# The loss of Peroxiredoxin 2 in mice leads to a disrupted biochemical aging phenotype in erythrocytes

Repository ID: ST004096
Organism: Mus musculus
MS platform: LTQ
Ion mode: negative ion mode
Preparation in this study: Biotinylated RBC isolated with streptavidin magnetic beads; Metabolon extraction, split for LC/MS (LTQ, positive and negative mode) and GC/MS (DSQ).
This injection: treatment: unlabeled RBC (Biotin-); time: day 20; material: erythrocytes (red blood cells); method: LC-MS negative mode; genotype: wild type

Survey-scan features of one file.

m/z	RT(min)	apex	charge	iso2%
144.3	3.03	4.2e3	-	-
327.3	3.03	1.7e3	-	-
339.0	3.03	1.6e3	-	-
381.4	3.03	1.5e3	-	-
350.3	3.03	1.9e3	-	-
534.2	3.03	1.4e3	-	-
316.5	3.04	3.2e3	-	-
523.7	3.04	1.5e3	-	-
332.7	3.04	1.5e3	-	-
273.0	3.04	1.5e3	-	-
313.1	3.04	1.5e3	-	-
378.7	3.04	1.4e3	-	-
603.5	3.05	3.7e3	1	18
299.2	3.05	2.0e3	-	-
556.1	3.05	1.5e3	1	-
479.5	3.05	1.3e3	-	-
334.6	3.06	3.0e3	-	-
350.7	3.06	1.9e3	-	-
311.2	3.06	5.6e3	-	-
373.3	3.06	1.9e3	-	-
484.1	3.06	1.5e3	-	-
462.2	3.07	5.6e3	-	-
356.6	3.07	2.0e3	-	-
228.2	3.08	8.3e3	-	-
266.7	3.08	3.0e3	-	-
312.3	3.08	2.6e3	-	-
333.6	3.08	2.2e3	-	-
288.8	3.08	1.4e3	-	-
344.9	3.08	1.4e3	-	-
385.2	3.09	3.2e3	-	-
328.7	3.09	3.1e3	-	-
263.0	3.09	1.5e3	-	-
399.6	3.09	1.3e3	-	-
386.4	3.10	1.4e3	-	-
250.8	3.10	5.2e3	-	-
440.5	3.10	1.9e3	-	-
267.2	3.11	2.2e3	-	-
339.5	3.11	1.6e3	-	-
592.8	3.12	2.0e3	-	-
409.4	3.12	1.8e3	-	-
